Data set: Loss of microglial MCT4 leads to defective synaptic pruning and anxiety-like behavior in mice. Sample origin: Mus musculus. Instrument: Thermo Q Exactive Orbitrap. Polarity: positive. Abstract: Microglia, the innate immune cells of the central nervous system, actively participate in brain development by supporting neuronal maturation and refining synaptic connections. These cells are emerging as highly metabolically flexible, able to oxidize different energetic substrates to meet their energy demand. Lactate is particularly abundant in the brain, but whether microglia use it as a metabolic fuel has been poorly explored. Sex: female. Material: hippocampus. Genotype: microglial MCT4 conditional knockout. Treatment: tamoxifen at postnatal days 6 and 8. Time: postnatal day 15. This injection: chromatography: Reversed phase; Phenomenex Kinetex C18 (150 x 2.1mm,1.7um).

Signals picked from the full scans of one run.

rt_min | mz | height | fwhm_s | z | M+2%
2.83 | 409.725 | 2.6e3 | 16 | - | -
2.83 | 787.509 | 2.5e3 | 14 | - | -
2.83 | 78.503 | 2.3e3 | 8 | - | -
2.83 | 791.624 | 2.2e3 | 7 | - | -
2.84 | 105.042 | 3.1e5 | 3 | - | -
2.84 | 79.990 | 3.4e4 | 3 | - | -
2.84 | 90.977 | 1.9e4 | 3 | - | -
2.84 | 395.368 | 5.8e3 | 3 | 1 | -
2.84 | 267.269 | 5.5e3 | 3 | - | -
2.84 | 144.988 | 3.5e3 | 9 | - | -
2.84 | 85.169 | 3.5e3 | 3 | - | -
2.84 | 101.067 | 3.2e3 | 7 | - | -
2.84 | 152.057 | 3.0e3 | 4 | - | -
2.84 | 226.012 | 2.5e3 | 11 | - | -
2.84 | 275.278 | 2.3e3 | 10 | - | -
2.84 | 632.116 | 2.2e3 | 5 | 1 | -
2.85 | 89.507 | 5.3e3 | 6 | - | -
2.87 | 84.057 | 1.4e4 | 2 | - | -
2.87 | 612.183 | 1.0e4 | 10 | 1 | -
2.87 | 528.309 | 3.9e3 | 6 | - | -
2.87 | 87.399 | 3.6e3 | 3 | - | -
2.87 | 158.964 | 2.6e3 | 6 | - | -
2.88 | 611.186 | 1.4e4 | 9 | - | -
2.88 | 298.347 | 9.0e3 | 12 | - | -
2.88 | 558.320 | 7.6e3 | 3 | - | -
2.88 | 81.617 | 5.4e3 | 4 | - | -
2.88 | 81.505 | 4.8e3 | 6 | - | -
2.88 | 84.284 | 4.5e3 | 7 | - | -
2.88 | 87.836 | 3.3e3 | 8 | - | -
2.88 | 85.169 | 3.1e3 | 4 | - | -
2.88 | 89.953 | 3.1e3 | 3 | - | -
2.88 | 290.269 | 2.7e3 | 10 | - | -
2.88 | 81.729 | 2.7e3 | 10 | - | -
2.89 | 74.071 | 1.0e5 | 3 | - | -
2.89 | 114.066 | 8.7e4 | 2 | 1 | -
2.89 | 69.045 | 1.1e5 | 3 | - | -
2.89 | 79.990 | 2.6e4 | 4 | - | -
2.89 | 86.097 | 2.2e4 | 4 | - | -
2.89 | 274.274 | 1.2e4 | 10 | - | -
2.89 | 138.058 | 3.1e3 | 8 | - | -
2.89 | 118.123 | 2.3e3 | 13 | - | -
2.90 | 101.071 | 5.9e5 | 13 | - | -
2.90 | 105.042 | 3.2e5 | 4 | 1 | -
2.90 | 116.107 | 4.2e4 | 4 | - | -
2.90 | 411.363 | 2.2e4 | 4 | 1 | -
2.90 | 84.057 | 1.8e4 | 4 | - | -
2.90 | 226.180 | 1.1e4 | 2 | - | -
2.90 | 393.352 | 6.1e3 | 4 | 1 | -
2.90 | 110.522 | 6.0e3 | 7 | - | -
2.90 | 284.295 | 5.3e3 | 5 | - | -
2.90 | 109.076 | 2.4e3 | 7 | - | -
2.91 | 384.335 | 3.6e3 | 5 | - | -
2.92 | 421.285 | 4.9e3 | 3 | - | -
2.94 | 383.331 | 1.1e4 | 5 | - | -
2.94 | 89.617 | 6.1e3 | 5 | - | -
2.94 | 81.617 | 4.9e3 | 3 | - | -
2.94 | 381.316 | 4.7e3 | 4 | 1 | -
2.94 | 87.399 | 3.3e3 | 3 | - | -
2.94 | 89.953 | 3.2e3 | 3 | - | -
2.94 | 89.729 | 3.0e3 | 8 | - | -
2.94 | 824.557 | 2.9e3 | 12 | - | -
2.94 | 85.393 | 2.6e3 | 5 | - | -
2.94 | 85.169 | 2.5e3 | 6 | - | -
2.94 | 146.981 | 3.0e5 | 8 | - | -
2.94 | 105.042 | 2.3e5 | 2 | - | -
2.94 | 748.529 | 7.9e4 | 10 | - | -
2.94 | 820.526 | 1.4e4 | 7 | 1 | -
2.94 | 105.954 | 1.2e4 | 6 | - | -
2.94 | 762.509 | 9.8e3 | 10 | - | -
2.94 | 87.062 | 8.1e3 | 10 | - | -
2.94 | 836.522 | 8.1e3 | 7 | 1 | 27
2.94 | 89.841 | 7.4e3 | 6 | - | -
2.94 | 773.531 | 5.8e3 | 18 | - | -
2.94 | 530.325 | 4.8e3 | 8 | - | -
2.94 | 311.306 | 4.8e3 | 2 | - | -
2.94 | 83.168 | 3.9e3 | 4 | - | -
2.94 | 84.731 | 3.8e3 | 6 | - | -
2.94 | 301.285 | 3.4e3 | 10 | - | -
2.94 | 152.057 | 2.6e3 | 5 | - | -
2.95 | 114.066 | 9.6e4 | 2 | - | -
2.95 | 270.279 | 7.5e4 | 2 | 1 | -
2.95 | 74.071 | 7.1e4 | 2 | - | -
2.95 | 79.990 | 3.4e4 | 3 | - | -
2.95 | 113.071 | 3.4e4 | 9 | - | -
2.95 | 122.925 | 2.8e4 | 3 | - | -
2.95 | 228.196 | 2.1e4 | 2 | - | -
2.95 | 244.191 | 1.3e4 | 2 | - | -
2.95 | 226.180 | 1.1e4 | 2 | - | -
2.95 | 152.022 | 7.3e3 | 6 | - | -
2.95 | 358.217 | 6.6e3 | 6 | - | -
2.95 | 760.514 | 4.4e3 | 7 | - | -
2.95 | 110.522 | 4.3e3 | 8 | - | -
2.95 | 138.058 | 3.5e3 | 3 | - | -
2.95 | 189.053 | 3.0e3 | 3 | - | -
2.95 | 858.599 | 2.4e3 | 10 | - | -
2.95 | 299.351 | 2.3e3 | 17 | - | -
2.96 | 90.977 | 1.3e4 | 3 | - | -
2.98 | 369.352 | 7.4e4 | 6 | 1 | -
2.98 | 846.541 | 8.3e3 | 7 | 1 | -
2.98 | 844.526 | 7.1e3 | 5 | 1 | -
2.98 | 763.511 | 5.5e3 | 12 | - | -
2.98 | 550.629 | 4.5e3 | 6 | - | -
2.98 | 87.399 | 3.0e3 | 3 | - | -
2.98 | 211.132 | 2.9e3 | 3 | - | -
2.98 | 797.529 | 2.8e3 | 18 | - | -
2.98 | 822.531 | 2.7e3 | 9 | - | -
2.98 | 394.405 | 2.4e3 | 3 | - | -
2.98 | 229.929 | 2.2e3 | 5 | - | -
3.00 | 74.071 | 2.0e4 | 2 | - | -
3.00 | 153.139 | 9.2e4 | 14 | - | -
3.00 | 798.542 | 3.0e4 | 6 | - | -
3.00 | 772.528 | 1.5e4 | 16 | - | -
3.00 | 334.311 | 4.2e3 | 4 | - | -
3.00 | 866.530 | 3.3e3 | 6 | - | -
3.00 | 84.731 | 3.3e3 | 2 | - | -
3.00 | 151.123 | 2.5e3 | 4 | - | -
3.00 | 450.358 | 2.3e3 | 5 | - | -
3.00 | 744.495 | 2.3e3 | 5 | - | -
3.01 | 84.045 | 2.2e4 | 6 | - | -
3.01 | 342.337 | 6.6e3 | 4 | - | -
3.01 | 256.264 | 3.9e3 | 2 | - | -
3.02 | 270.279 | 6.8e3 | 2 | - | -
3.02 | 142.123 | 2.2e3 | 17 | - | -
3.03 | 284.295 | 3.5e4 | 2 | 1 | -
3.03 | 179.093 | 2.9e3 | 8 | - | -
3.03 | 100.063 | 2.6e3 | 3 | - | -
3.04 | 366.374 | 6.4e4 | 3 | 1 | 4
3.04 | 84.057 | 1.5e4 | 4 | - | -
3.04 | 144.976 | 6.0e3 | 12 | - | -
3.04 | 729.592 | 2.5e3 | 6 | - | -
3.04 | 87.398 | 2.3e3 | 4 | - | -
3.05 | 101.071 | 6.4e5 | 5 | - | -
3.05 | 170.097 | 4.3e5 | 11 | - | -
3.05 | 146.981 | 3.6e5 | 2 | - | -
3.05 | 110.020 | 5.5e4 | 7 | - | -
3.05 | 749.532 | 4.3e4 | 22 | - | -
3.05 | 774.544 | 4.3e4 | 19 | - | -
3.05 | 84.044 | 3.8e4 | 3 | - | -
3.05 | 384.348 | 2.8e4 | 3 | 1 | -
3.05 | 296.295 | 2.7e4 | 2 | - | -
3.05 | 338.342 | 2.0e4 | 3 | 1 | -
3.05 | 84.619 | 1.6e4 | 12 | - | -
3.05 | 328.321 | 9.5e3 | 2 | - | -
3.05 | 788.523 | 6.5e3 | 7 | 1 | -
3.05 | 230.248 | 5.3e3 | 10 | - | -
3.05 | 122.547 | 4.9e3 | 8 | - | -
3.05 | 81.505 | 4.8e3 | 7 | - | -
3.05 | 84.284 | 4.3e3 | 7 | - | -
3.05 | 89.953 | 4.0e3 | 9 | - | -
3.05 | 406.330 | 4.0e3 | 3 | - | -
3.05 | 84.731 | 4.0e3 | 5 | - | -
3.05 | 666.604 | 3.5e3 | 4 | - | -
3.05 | 342.861 | 3.2e3 | 8 | - | -
3.05 | 138.058 | 3.1e3 | 5 | - | -
3.05 | 89.729 | 3.1e3 | 3 | - | -
3.05 | 213.983 | 2.9e3 | 21 | - | -
3.05 | 87.836 | 2.4e3 | 9 | - | -
3.05 | 288.290 | 2.3e3 | 15 | - | -
3.05 | 84.395 | 2.2e3 | 17 | - | -
3.05 | 837.618 | 2.2e3 | 7 | - | -
3.05 | 551.632 | 2.2e3 | 8 | - | -
3.05 | 79.990 | 2.7e4 | 5 | - | -
3.05 | 122.925 | 2.5e4 | 5 | - | -
3.05 | 124.923 | 4.4e3 | 3 | - | -
3.06 | 498.346 | 3.5e3 | 7 | - | -
3.06 | 292.846 | 2.1e3 | 11 | - | -
3.08 | 74.071 | 5.3e4 | 5 | - | -
3.08 | 84.057 | 1.6e4 | 6 | - | -
3.08 | 628.195 | 6.6e3 | 2 | - | -
3.08 | 132.034 | 3.3e3 | 4 | - | -
3.09 | 187.127 | 7.2e3 | 33 | - | -
3.09 | 330.337 | 4.3e3 | 12 | - | -
3.09 | 81.505 | 4.1e3 | 3 | - | -
3.09 | 84.284 | 3.6e3 | 3 | - | -
3.09 | 84.945 | 3.5e3 | 3 | - | -
3.09 | 454.293 | 3.3e3 | 3 | - | -
3.09 | 397.311 | 3.3e3 | 2 | - | -
3.09 | 344.213 | 3.0e3 | 8 | - | -
3.09 | 89.729 | 2.9e3 | 9 | - | -
3.09 | 643.588 | 2.8e3 | 21 | - | -
3.10 | 153.139 | 1.1e5 | 6 | - | -
3.10 | 775.547 | 2.5e4 | 10 | - | -
3.10 | 522.356 | 2.4e4 | 10 | 1 | -
3.10 | 399.326 | 1.5e4 | 2 | - | -
3.10 | 753.563 | 1.0e4 | 16 | - | -
3.10 | 89.617 | 6.7e3 | 7 | - | -
3.10 | 100.076 | 5.4e3 | 9 | - | -
3.10 | 101.068 | 5.1e3 | 9 | - | -
3.10 | 680.481 | 3.9e3 | 7 | - | -
3.10 | 125.084 | 3.7e3 | 8 | - | -
3.10 | 100.063 | 3.5e3 | 2 | - | -
3.10 | 737.580 | 3.0e3 | 10 | - | -
3.10 | 170.090 | 2.8e3 | 5 | - | -
3.10 | 774.601 | 2.7e3 | 7 | 1 | -
3.10 | 172.957 | 2.2e3 | 8 | - | -
3.11 | 146.981 | 3.5e5 | 4 | - | -
3.11 | 114.066 | 1.7e5 | 2 | 1 | -
3.11 | 74.071 | 1.4e5 | 3 | - | -
3.11 | 110.020 | 5.7e4 | 2 | - | -
3.11 | 84.044 | 4.7e4 | 5 | - | -
3.11 | 102.074 | 3.3e4 | 24 | - | -
3.11 | 74.097 | 2.3e4 | 16 | - | -
3.11 | 137.046 | 9.9e3 | 10 | - | -
3.11 | 144.977 | 5.4e3 | 7 | - | -
3.11 | 155.155 | 4.6e3 | 6 | - | -
3.11 | 144.988 | 4.5e3 | 5 | - | -
3.11 | 132.048 | 4.3e3 | 6 | - | -
3.11 | 418.748 | 2.6e3 | 6 | 2 | -
3.11 | 113.107 | 2.2e3 | 4 | - | -
3.11 | 89.841 | 5.1e3 | 2 | - | -
3.11 | 84.731 | 2.6e3 | 3 | - | -
3.12 | 663.455 | 9.8e3 | 9 | - | -
3.15 | 102.091 | 2.7e4 | 12 | - | -
3.15 | 103.955 | 2.5e4 | 8 | - | -
3.15 | 86.097 | 2.3e4 | 4 | - | -
3.15 | 365.321 | 1.0e4 | 2 | 1 | -
3.15 | 110.522 | 6.0e3 | 3 | - | -
3.15 | 138.058 | 3.5e3 | 4 | - | -
3.15 | 728.522 | 3.2e3 | 9 | - | -
3.15 | 822.530 | 2.6e3 | 7 | - | -
3.15 | 208.016 | 2.3e3 | 21 | - | -
3.15 | 89.953 | 2.3e3 | 5 | - | -
3.15 | 84.945 | 2.3e3 | 13 | - | -
3.16 | 110.020 | 5.4e4 | 9 | - | -
3.16 | 114.091 | 8.6e3 | 24 | - | -
3.16 | 81.393 | 6.9e3 | 7 | - | -
3.16 | 144.976 | 6.3e3 | 7 | - | -
3.16 | 199.181 | 5.5e3 | 17 | - | -
3.16 | 664.458 | 5.4e3 | 7 | - | -
3.16 | 367.337 | 4.5e3 | 6 | - | -
3.16 | 685.437 | 3.6e3 | 9 | - | -
3.16 | 81.617 | 3.4e3 | 7 | - | -
3.16 | 84.284 | 2.8e3 | 8 | - | -
3.16 | 701.410 | 2.5e3 | 6 | - | -
3.17 | 381.316 | 2.6e4 | 3 | 1 | -
3.17 | 81.988 | 5.2e3 | 3 | - | -
3.17 | 89.507 | 5.1e3 | 10 | - | -
3.17 | 89.841 | 4.6e3 | 6 | - | -
3.17 | 84.911 | 3.8e3 | 5 | - | -
3.17 | 81.505 | 3.2e3 | 5 | - | -
3.17 | 174.938 | 3.1e3 | 5 | - | -
3.17 | 83.168 | 2.6e3 | 10 | - | -
3.17 | 84.731 | 2.5e3 | 2 | - | -
3.18 | 114.066 | 1.3e5 | 3 | - | -
3.18 | 226.159 | 2.4e3 | 28 | - | -
3.20 | 84.044 | 5.4e4 | 3 | - | -
3.20 | 84.057 | 1.5e4 | 5 | - | -
3.21 | 385.347 | 4.3e3 | 3 | - | -
3.22 | 104.107 | 9.2e4 | 4 | - | -
3.22 | 798.542 | 2.6e4 | 5 | 1 | -
3.22 | 820.526 | 1.4e4 | 2 | - | -
3.22 | 846.541 | 6.9e3 | 3 | - | -
3.22 | 354.319 | 6.0e3 | 3 | - | -
3.23 | 81.045 | 1.3e5 | 2 | - | -
3.23 | 100.063 | 7.0e4 | 3 | 1 | 7
3.23 | 85.040 | 6.7e4 | 2 | - | -
3.23 | 140.082 | 5.6e4 | 2 | - | -
3.23 | 99.055 | 4.6e4 | 3 | - | -
3.23 | 179.093 | 2.4e4 | 2 | - | -
3.23 | 95.060 | 2.0e4 | 2 | - | -
3.23 | 71.061 | 1.4e4 | 3 | - | -
3.23 | 85.076 | 1.1e4 | 4 | - | -
3.23 | 97.076 | 1.1e4 | 5 | - | -
3.23 | 98.071 | 9.5e3 | 3 | - | -
3.23 | 117.066 | 7.8e3 | 2 | - | -
3.23 | 372.233 | 7.1e3 | 10 | 1 | -
3.23 | 120.056 | 6.6e3 | 2 | - | -
3.23 | 72.045 | 6.4e3 | 3 | - | -
3.23 | 844.525 | 6.3e3 | 4 | - | -
3.23 | 375.215 | 5.5e3 | 2 | - | -
3.23 | 75.055 | 5.4e3 | 3 | - | -
3.23 | 94.053 | 4.9e3 | 4 | - | -
3.23 | 112.087 | 2.5e3 | 10 | - | -
3.23 | 167.093 | 2.4e3 | 12 | - | -
3.23 | 86.060 | 2.4e3 | 16 | - | -
3.23 | 103.075 | 2.3e3 | 17 | - | -
3.23 | 84.066 | 2.2e3 | 3 | - | -
3.23 | 83.057 | 6.7e3 | 5 | - | -
3.23 | 120.048 | 5.4e3 | 20 | - | -
3.24 | 132.077 | 5.1e4 | 11 | 1 | -
3.24 | 110.020 | 4.7e4 | 4 | - | -
3.24 | 118.086 | 2.4e4 | 13 | 1 | -
3.24 | 365.321 | 1.2e4 | 6 | - | -
3.24 | 80.050 | 6.2e3 | 10 | - | -
3.24 | 366.324 | 5.3e3 | 6 | - | -
3.24 | 138.058 | 5.2e3 | 6 | - | -
3.24 | 103.006 | 4.3e3 | 8 | - | -
3.24 | 101.075 | 4.3e3 | 13 | - | -
3.24 | 110.522 | 4.3e3 | 8 | - | -
3.24 | 90.055 | 3.5e3 | 8 | - | -
3.24 | 480.309 | 2.5e3 | 12 | - | -
3.24 | 763.511 | 2.4e3 | 5 | - | -
3.24 | 171.094 | 2.2e3 | 28 | - | -
3.25 | 105.042 | 5.9e5 | 3 | - | -
3.25 | 87.062 | 5.1e3 | 3 | - | -
3.25 | 89.507 | 3.5e3 | 7 | - | -
3.25 | 130.087 | 2.1e3 | 27 | - | -
3.26 | 84.508 | 2.1e4 | 11 | - | -
3.26 | 83.063 | 1.4e4 | 9 | - | -
3.26 | 84.057 | 1.2e4 | 2 | - | -
3.26 | 172.153 | 4.7e3 | 32 | - | -
3.26 | 89.841 | 4.6e3 | 9 | - | -
3.26 | 404.151 | 3.9e3 | 3 | - | -
3.26 | 842.569 | 3.4e3 | 11 | - | -
3.26 | 81.617 | 3.2e3 | 8 | - | -
3.26 | 81.505 | 2.9e3 | 7 | - | -
3.26 | 84.731 | 2.2e3 | 13 | - | -
3.26 | 89.729 | 2.1e3 | 6 | - | -
3.27 | 69.045 | 1.8e5 | 6 | - | -
3.27 | 171.100 | 5.6e4 | 54 | 1 | -
3.27 | 105.954 | 1.4e4 | 5 | - | -
3.27 | 786.507 | 6.8e3 | 11 | - | -
3.27 | 342.337 | 5.5e3 | 5 | - | -
3.27 | 88.060 | 2.6e3 | 8 | - | -
3.27 | 84.284 | 2.2e3 | 7 | - | -
3.28 | 258.900 | 7.3e3 | 5 | - | -
3.28 | 190.912 | 6.5e3 | 5 | - | -
3.28 | 138.058 | 5.3e3 | 2 | - | -
3.28 | 81.988 | 4.7e3 | 5 | - | -
3.28 | 104.107 | 1.0e5 | 5 | - | -
3.28 | 113.071 | 9.6e4 | 8 | 1 | -
3.28 | 90.977 | 7.9e4 | 4 | - | -
3.28 | 84.044 | 7.6e4 | 8 | - | -
3.28 | 114.066 | 7.4e4 | 6 | - | -
3.28 | 116.107 | 5.9e4 | 19 | 1 | -
3.28 | 79.990 | 4.5e4 | 4 | - | -
3.28 | 122.925 | 4.4e4 | 4 | - | -
3.28 | 74.097 | 3.5e4 | 8 | 1 | -
3.28 | 106.951 | 1.2e4 | 4 | - | -
3.28 | 74.060 | 9.8e3 | 16 | - | -
3.28 | 100.112 | 8.8e3 | 18 | - | -
3.28 | 110.060 | 8.3e3 | 6 | - | -
3.28 | 152.022 | 6.6e3 | 3 | - | -
3.28 | 94.065 | 6.4e3 | 7 | - | -
3.28 | 88.112 | 6.1e3 | 6 | - | -
3.28 | 84.911 | 4.1e3 | 5 | - | -
3.28 | 112.021 | 3.0e3 | 4 | - | -
3.28 | 174.938 | 2.4e3 | 6 | - | -
3.29 | 170.097 | 4.4e5 | 21 | - | -
3.29 | 124.087 | 2.3e5 | 39 | - | -
3.29 | 212.144 | 8.1e4 | 57 | - | -
3.29 | 284.295 | 6.1e4 | 2 | 1 | -
3.29 | 89.069 | 2.1e4 | 20 | - | -
3.29 | 194.118 | 1.2e4 | 15 | - | -
3.29 | 344.201 | 1.0e4 | 6 | 1 | -
3.29 | 87.062 | 5.6e3 | 8 | - | -
3.29 | 787.509 | 4.6e3 | 7 | - | -
3.29 | 89.507 | 4.1e3 | 4 | - | -
3.29 | 89.617 | 3.8e3 | 6 | - | -
3.29 | 229.137 | 3.4e3 | 11 | - | -
3.29 | 125.084 | 3.3e3 | 8 | - | -
3.29 | 136.048 | 2.9e3 | 8 | - | -
3.29 | 252.175 | 2.8e3 | 12 | - | -
3.29 | 144.990 | 2.7e3 | 7 | - | -
3.29 | 385.179 | 2.5e3 | 4 | - | -
3.29 | 88.068 | 2.3e3 | 3 | - | -
3.29 | 198.128 | 2.1e3 | 6 | - | -
3.30 | 388.306 | 3.3e3 | 10 | - | -
3.30 | 88.060 | 2.6e3 | 3 | - | -
3.31 | 74.071 | 8.7e4 | 5 | - | -
3.31 | 310.311 | 6.1e4 | 3 | 1 | -
3.31 | 274.873 | 9.9e3 | 5 | - | -
3.31 | 206.886 | 6.9e3 | 3 | - | -
3.31 | 124.923 | 5.7e3 | 4 | - | -
3.31 | 290.848 | 5.4e3 | 6 | - | -
3.31 | 173.079 | 4.0e3 | 6 | - | -
3.31 | 118.123 | 3.9e3 | 7 | - | -
3.31 | 132.048 | 3.2e3 | 5 | - | -
3.31 | 111.039 | 3.1e3 | 4 | - | -
3.31 | 426.823 | 2.8e3 | 8 | - | -
3.31 | 224.128 | 2.4e3 | 9 | - | -
3.31 | 784.074 | 2.2e3 | 8 | - | -
3.32 | 69.045 | 1.7e5 | 2 | - | -
3.32 | 80.948 | 3.6e4 | 8 | - | -
3.32 | 103.955 | 3.6e4 | 9 | - | -
3.32 | 770.511 | 1.5e4 | 14 | 1 | -
3.32 | 796.527 | 8.9e3 | 18 | 1 | -
3.32 | 530.325 | 4.9e3 | 10 | - | -
3.32 | 93.057 | 4.5e3 | 29 | - | -
3.32 | 146.974 | 3.8e3 | 6 | - | -
3.32 | 510.784 | 3.1e3 | 9 | - | -
3.32 | 342.861 | 3.0e3 | 7 | - | -
3.32 | 381.330 | 2.5e3 | 6 | - | -
3.32 | 406.330 | 2.5e3 | 8 | - | -
3.32 | 81.505 | 2.3e3 | 6 | - | -
3.32 | 494.810 | 2.2e3 | 7 | - | -
3.33 | 821.530 | 6.8e3 | 9 | - | -
3.33 | 85.040 | 5.3e3 | 6 | - | -
3.33 | 442.796 | 2.3e3 | 13 | - | -
3.34 | 179.093 | 7.8e3 | 5 | - | -
3.34 | 819.574 | 3.5e3 | 13 | - | -
3.34 | 148.097 | 2.6e3 | 5 | - | -
3.35 | 89.506 | 2.4e3 | 4 | - | -
3.36 | 383.331 | 1.0e4 | 3 | - | -
3.36 | 813.524 | 2.7e3 | 15 | - | -
3.36 | 758.062 | 2.1e3 | 8 | - | -
3.37 | 84.064 | 4.5e4 | 4 | - | -
3.37 | 566.551 | 7.7e3 | 8 | 1 | -
3.37 | 217.105 | 4.2e3 | 2 | - | -
3.37 | 588.533 | 3.9e3 | 12 | - | -
